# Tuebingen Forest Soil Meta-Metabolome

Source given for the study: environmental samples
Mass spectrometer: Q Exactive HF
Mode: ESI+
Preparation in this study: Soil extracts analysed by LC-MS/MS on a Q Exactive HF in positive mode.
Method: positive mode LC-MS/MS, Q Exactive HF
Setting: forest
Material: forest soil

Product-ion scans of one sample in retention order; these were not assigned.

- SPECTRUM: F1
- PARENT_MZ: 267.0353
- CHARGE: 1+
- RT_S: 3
|| m/z || intensità ||
|| 57.071 || 66 ||
|| 69.071 || 87 ||
|| 73.047 || 999 ||
|| 74.047 || 63 ||
|| 81.071 || 63 ||
|| 83.087 || 62 ||
|| 91.058 || 632 ||
|| 95.087 || 80 ||
|| 109.102 || 70 ||
|| 225.128 || 94 ||
|| 229.001 || 279 ||
|| 252.984 || 144 ||
|| 265.020 || 201 ||
|| 267.035 || 183 ||

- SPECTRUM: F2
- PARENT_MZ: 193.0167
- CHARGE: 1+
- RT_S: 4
|| m/z || intensità ||
|| 57.071 || 605 ||
|| 73.047 || 341 ||
|| 93.070 || 681 ||
|| 95.086 || 418 ||
|| 105.070 || 571 ||
|| 107.086 || 494 ||
|| 109.101 || 579 ||
|| 121.101 || 564 ||
|| 135.081 || 587 ||
|| 147.117 || 420 ||
|| 149.044 || 358 ||
|| 149.060 || 487 ||
|| 149.096 || 354 ||
|| 167.055 || 999 ||

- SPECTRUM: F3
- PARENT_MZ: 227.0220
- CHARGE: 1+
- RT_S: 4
|| m/z || intensità ||
|| 55.055 || 551 ||
|| 57.071 || 999 ||
|| 67.055 || 393 ||
|| 69.070 || 782 ||
|| 71.086 || 443 ||
|| 72.045 || 538 ||
|| 83.086 || 857 ||
|| 95.086 || 768 ||
|| 97.101 || 353 ||
|| 116.108 || 417 ||
|| 168.074 || 324 ||
|| 185.095 || 499 ||

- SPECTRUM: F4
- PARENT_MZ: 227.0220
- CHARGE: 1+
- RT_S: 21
|| m/z || intensità ||
|| 55.055 || 649 ||
|| 57.070 || 928 ||
|| 69.070 || 999 ||
|| 71.086 || 731 ||
|| 81.070 || 509 ||
|| 83.086 || 807 ||
|| 95.086 || 569 ||
|| 109.101 || 365 ||
|| 121.101 || 321 ||
|| 159.117 || 392 ||
|| 170.084 || 343 ||
|| 171.117 || 357 ||
|| 220.838 || 630 ||
|| 220.860 || 550 ||

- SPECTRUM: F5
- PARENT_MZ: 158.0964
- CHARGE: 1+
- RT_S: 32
|| m/z || intensità ||
|| 55.935 || 999 ||
|| 72.938 || 260 ||
|| 90.948 || 225 ||
|| 97.008 || 188 ||
|| 106.992 || 381 ||
|| 113.964 || 316 ||
|| 125.003 || 705 ||
|| 128.951 || 669 ||
|| 131.974 || 149 ||
|| 135.945 || 334 ||
|| 137.987 || 219 ||
|| 146.961 || 425 ||
|| 153.956 || 254 ||
|| 158.096 || 310 ||

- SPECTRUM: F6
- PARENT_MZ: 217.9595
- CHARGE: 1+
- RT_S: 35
|| m/z || intensità ||
|| 57.034 || 39 ||
|| 73.047 || 172 ||
|| 86.061 || 42 ||
|| 91.058 || 151 ||
|| 126.016 || 37 ||
|| 176.933 || 168 ||
|| 194.943 || 999 ||
|| 195.943 || 137 ||
|| 196.941 || 119 ||
|| 198.023 || 47 ||
|| 200.053 || 158 ||
|| 203.143 || 68 ||
|| 212.954 || 105 ||
|| 217.959 || 216 ||

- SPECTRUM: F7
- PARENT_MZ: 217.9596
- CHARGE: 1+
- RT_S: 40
|| m/z || intensità ||
|| 57.034 || 96 ||
|| 73.047 || 166 ||
|| 91.058 || 130 ||
|| 133.101 || 46 ||
|| 152.032 || 47 ||
|| 176.933 || 166 ||
|| 194.944 || 999 ||
|| 195.943 || 204 ||
|| 196.939 || 103 ||
|| 198.023 || 53 ||
|| 200.053 || 250 ||
|| 203.143 || 62 ||
|| 212.953 || 73 ||
|| 217.960 || 182 ||

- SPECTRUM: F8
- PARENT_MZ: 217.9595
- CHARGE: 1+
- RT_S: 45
|| m/z || intensità ||
|| 73.048 || 135 ||
|| 86.061 || 53 ||
|| 90.977 || 70 ||
|| 91.057 || 97 ||
|| 152.031 || 59 ||
|| 176.933 || 148 ||
|| 194.943 || 999 ||
|| 195.943 || 123 ||
|| 196.941 || 131 ||
|| 198.024 || 60 ||
|| 200.053 || 210 ||
|| 203.143 || 64 ||
|| 212.954 || 99 ||
|| 217.959 || 201 ||

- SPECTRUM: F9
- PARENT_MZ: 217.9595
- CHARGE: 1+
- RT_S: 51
|| m/z || intensità ||
|| 57.034 || 70 ||
|| 73.047 || 121 ||
|| 90.977 || 64 ||
|| 91.058 || 127 ||
|| 119.086 || 45 ||
|| 174.985 || 47 ||
|| 176.932 || 183 ||
|| 194.943 || 999 ||
|| 195.943 || 143 ||
|| 196.940 || 141 ||
|| 200.053 || 204 ||
|| 203.144 || 63 ||
|| 212.953 || 117 ||
|| 217.960 || 245 ||

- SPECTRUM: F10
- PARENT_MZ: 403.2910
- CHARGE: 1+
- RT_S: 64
|| m/z || intensità ||
|| 74.097 || 999 ||
|| 75.100 || 63 ||
|| 117.956 || 55 ||
|| 218.242 || 159 ||
|| 218.267 || 211 ||
|| 303.334 || 114 ||

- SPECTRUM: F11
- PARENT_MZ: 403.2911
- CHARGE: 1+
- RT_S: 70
|| m/z || intensità ||
|| 57.071 || 109 ||
|| 74.097 || 999 ||
|| 185.158 || 69 ||
|| 218.225 || 325 ||
|| 303.315 || 60 ||
|| 306.763 || 63 ||

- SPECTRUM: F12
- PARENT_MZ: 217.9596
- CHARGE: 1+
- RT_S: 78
|| m/z || intensità ||
|| 57.034 || 73 ||
|| 73.047 || 98 ||
|| 90.977 || 51 ||
|| 91.058 || 126 ||
|| 164.031 || 44 ||
|| 176.933 || 177 ||
|| 194.923 || 53 ||
|| 194.944 || 999 ||
|| 195.944 || 139 ||
|| 196.939 || 151 ||
|| 200.053 || 190 ||
|| 203.142 || 76 ||
|| 212.953 || 97 ||
|| 217.959 || 162 ||

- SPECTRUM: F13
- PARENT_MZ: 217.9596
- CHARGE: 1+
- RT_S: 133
|| m/z || intensità ||
|| 57.034 || 75 ||
|| 73.047 || 111 ||
|| 86.061 || 48 ||
|| 90.977 || 105 ||
|| 91.058 || 138 ||
|| 133.102 || 55 ||
|| 176.933 || 208 ||
|| 194.944 || 999 ||
|| 195.943 || 134 ||
|| 196.940 || 145 ||
|| 198.025 || 66 ||
|| 200.053 || 188 ||
|| 212.954 || 82 ||
|| 217.959 || 234 ||

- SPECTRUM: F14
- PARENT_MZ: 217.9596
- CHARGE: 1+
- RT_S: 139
|| m/z || intensità ||
|| 73.047 || 95 ||
|| 81.070 || 44 ||
|| 90.977 || 88 ||
|| 91.058 || 57 ||
|| 152.032 || 53 ||
|| 176.933 || 202 ||
|| 194.944 || 999 ||
|| 195.943 || 133 ||
|| 196.939 || 132 ||
|| 198.023 || 54 ||
|| 200.052 || 211 ||
|| 203.143 || 113 ||
|| 212.954 || 91 ||
|| 217.959 || 217 ||

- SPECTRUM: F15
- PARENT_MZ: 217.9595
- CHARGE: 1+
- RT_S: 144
|| m/z || intensità ||
|| 57.034 || 51 ||
|| 73.047 || 82 ||
|| 90.977 || 137 ||
|| 91.057 || 97 ||
|| 135.117 || 51 ||
|| 176.933 || 178 ||
|| 194.943 || 999 ||
|| 195.943 || 131 ||
|| 196.940 || 177 ||
|| 198.024 || 61 ||
|| 200.052 || 112 ||
|| 203.142 || 60 ||
|| 212.953 || 75 ||
|| 217.959 || 235 ||

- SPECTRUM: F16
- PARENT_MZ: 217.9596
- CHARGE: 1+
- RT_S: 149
|| m/z || intensità ||
|| 57.034 || 76 ||
|| 69.034 || 67 ||
|| 73.047 || 114 ||
|| 90.977 || 109 ||
|| 91.058 || 74 ||
|| 174.985 || 68 ||
|| 176.933 || 215 ||
|| 194.944 || 999 ||
|| 195.943 || 177 ||
|| 196.940 || 201 ||
|| 198.023 || 82 ||
|| 200.054 || 207 ||
|| 203.143 || 68 ||
|| 217.960 || 250 ||

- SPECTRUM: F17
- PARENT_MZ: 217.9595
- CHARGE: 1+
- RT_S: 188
|| m/z || intensità ||
|| 57.034 || 85 ||
|| 73.047 || 81 ||
|| 90.977 || 178 ||
|| 91.058 || 134 ||
|| 174.986 || 119 ||
|| 176.933 || 110 ||
|| 177.091 || 186 ||
|| 194.944 || 999 ||
|| 195.944 || 113 ||
|| 196.941 || 162 ||
|| 198.023 || 75 ||
|| 200.052 || 197 ||
|| 203.142 || 99 ||
|| 217.959 || 281 ||

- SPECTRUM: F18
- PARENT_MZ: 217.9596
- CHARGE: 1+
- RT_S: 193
|| m/z || intensità ||
|| 73.047 || 119 ||
|| 90.977 || 206 ||
|| 91.058 || 84 ||
|| 140.070 || 66 ||
|| 174.984 || 115 ||
|| 176.932 || 158 ||
|| 177.091 || 90 ||
|| 194.944 || 999 ||
|| 195.944 || 119 ||
|| 196.938 || 79 ||
|| 200.052 || 170 ||
|| 203.142 || 111 ||
|| 212.954 || 88 ||
|| 217.959 || 225 ||

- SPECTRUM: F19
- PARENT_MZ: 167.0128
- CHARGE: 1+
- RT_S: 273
|| m/z || intensità ||
|| 57.045 || 43 ||
|| 80.945 || 48 ||
|| 84.960 || 999 ||
|| 92.050 || 44 ||
|| 98.956 || 32 ||
|| 102.971 || 93 ||
|| 107.085 || 39 ||
|| 116.966 || 193 ||
|| 125.987 || 31 ||
|| 128.951 || 64 ||
|| 139.982 || 190 ||
|| 144.961 || 60 ||
|| 146.961 || 30 ||
|| 154.969 || 37 ||

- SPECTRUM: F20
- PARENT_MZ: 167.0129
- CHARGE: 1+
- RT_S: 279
|| m/z || intensità ||
|| 57.045 || 36 ||
|| 80.946 || 50 ||
|| 81.070 || 36 ||
|| 84.960 || 999 ||
|| 93.058 || 47 ||
|| 102.971 || 106 ||
|| 107.086 || 53 ||
|| 116.966 || 167 ||
|| 128.951 || 61 ||
|| 139.982 || 154 ||
|| 143.997 || 33 ||
|| 144.961 || 77 ||
|| 146.961 || 45 ||
|| 154.969 || 31 ||

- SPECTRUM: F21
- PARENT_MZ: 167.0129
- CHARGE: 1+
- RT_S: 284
|| m/z || intensità ||
|| 57.045 || 44 ||
|| 80.945 || 43 ||
|| 81.070 || 36 ||
|| 84.960 || 999 ||
|| 92.050 || 40 ||
|| 102.971 || 99 ||
|| 107.086 || 50 ||
|| 116.967 || 184 ||
|| 128.951 || 54 ||
|| 139.982 || 168 ||
|| 143.997 || 31 ||
|| 144.961 || 70 ||
|| 146.961 || 39 ||
|| 154.969 || 39 ||

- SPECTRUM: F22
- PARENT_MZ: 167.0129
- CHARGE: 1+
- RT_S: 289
|| m/z || intensità ||
|| 57.045 || 42 ||
|| 70.066 || 37 ||
|| 80.946 || 49 ||
|| 84.960 || 999 ||
|| 92.050 || 40 ||
|| 102.971 || 98 ||
|| 107.086 || 47 ||
|| 116.966 || 183 ||
|| 125.986 || 39 ||
|| 128.951 || 67 ||
|| 139.982 || 142 ||
|| 144.961 || 70 ||
|| 146.961 || 44 ||
|| 154.969 || 38 ||

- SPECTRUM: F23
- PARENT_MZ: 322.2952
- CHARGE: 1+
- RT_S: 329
|| m/z || intensità ||
|| 57.071 || 97 ||
|| 74.097 || 999 ||
|| 75.100 || 39 ||
|| 80.948 || 47 ||
|| 81.070 || 35 ||
|| 95.086 || 31 ||
|| 121.101 || 36 ||
|| 135.117 || 28 ||
|| 154.936 || 29 ||
|| 236.144 || 237 ||
|| 237.146 || 48 ||
|| 260.316 || 29 ||
|| 299.061 || 50 ||

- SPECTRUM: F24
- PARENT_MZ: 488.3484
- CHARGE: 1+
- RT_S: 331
|| m/z || intensità ||
|| 60.045 || 42 ||
|| 74.097 || 195 ||
|| 157.101 || 27 ||
|| 195.117 || 63 ||
|| 218.809 || 23 ||
|| 251.179 || 364 ||
|| 252.183 || 80 ||
|| 253.195 || 84 ||
|| 254.198 || 19 ||
|| 297.185 || 999 ||
|| 298.188 || 236 ||
|| 299.191 || 30 ||
|| 356.222 || 138 ||
|| 357.226 || 32 ||

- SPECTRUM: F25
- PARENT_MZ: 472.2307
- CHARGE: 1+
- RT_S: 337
|| m/z || intensità ||
|| 74.097 || 75 ||
|| 93.070 || 37 ||
|| 121.101 || 46 ||
|| 157.102 || 65 ||
|| 171.117 || 32 ||
|| 213.164 || 259 ||
|| 214.167 || 40 ||
|| 299.201 || 61 ||
|| 300.196 || 999 ||
|| 301.199 || 250 ||
|| 312.231 || 37 ||
|| 316.227 || 115 ||
|| 317.230 || 38 ||
|| 358.238 || 43 ||

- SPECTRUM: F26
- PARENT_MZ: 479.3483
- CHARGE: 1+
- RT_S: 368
|| m/z || intensità ||
|| 57.071 || 87 ||
|| 74.097 || 999 ||
|| 75.100 || 40 ||
|| 80.948 || 42 ||
|| 113.975 || 42 ||
|| 149.096 || 64 ||
|| 217.047 || 325 ||
|| 233.885 || 47 ||
|| 269.190 || 138 ||
|| 300.844 || 41 ||
|| 303.329 || 105 ||
|| 326.926 || 51 ||

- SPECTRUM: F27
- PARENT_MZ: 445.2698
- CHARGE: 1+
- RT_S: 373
|| m/z || intensità ||
|| 57.071 || 133 ||
|| 73.047 || 77 ||
|| 74.097 || 999 ||
|| 75.087 || 42 ||
|| 91.058 || 43 ||
|| 93.092 || 48 ||
|| 199.076 || 52 ||
|| 225.049 || 41 ||
|| 229.153 || 47 ||
|| 262.105 || 44 ||
|| 268.168 || 53 ||
|| 295.132 || 69 ||
|| 312.159 || 189 ||
|| 315.194 || 88 ||

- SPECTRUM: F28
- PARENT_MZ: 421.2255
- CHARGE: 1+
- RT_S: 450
|| m/z || intensità ||
|| 57.071 || 103 ||
|| 69.070 || 23 ||
|| 74.097 || 999 ||
|| 75.100 || 74 ||
|| 80.948 || 27 ||
|| 81.071 || 21 ||
|| 90.977 || 33 ||
|| 167.085 || 47 ||
|| 218.202 || 105 ||
|| 231.057 || 295 ||
|| 232.061 || 34 ||
|| 233.054 || 106 ||
|| 289.100 || 41 ||
|| 291.096 || 25 ||

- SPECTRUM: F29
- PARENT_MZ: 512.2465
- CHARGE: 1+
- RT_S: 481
|| m/z || intensità ||
|| 56.915 || 35 ||
|| 56.918 || 13 ||
|| 74.097 || 15 ||
|| 180.063 || 33 ||
|| 241.105 || 79 ||
|| 294.131 || 42 ||
|| 355.173 || 431 ||
|| 356.176 || 75 ||
|| 394.184 || 13 ||
|| 412.194 || 85 ||
|| 413.197 || 21 ||
|| 455.225 || 92 ||
|| 456.228 || 25 ||
|| 512.247 || 999 ||

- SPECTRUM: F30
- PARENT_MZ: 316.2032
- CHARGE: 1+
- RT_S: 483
|| m/z || intensità ||
|| 149.096 || 21 ||
|| 174.068 || 18 ||
|| 175.076 || 26 ||
|| 199.075 || 17 ||
|| 201.091 || 22 ||
|| 229.122 || 43 ||
|| 255.174 || 49 ||
|| 269.154 || 171 ||
|| 270.157 || 40 ||
|| 283.169 || 62 ||
|| 298.193 || 999 ||
|| 299.196 || 249 ||
|| 300.199 || 34 ||
|| 316.203 || 354 ||
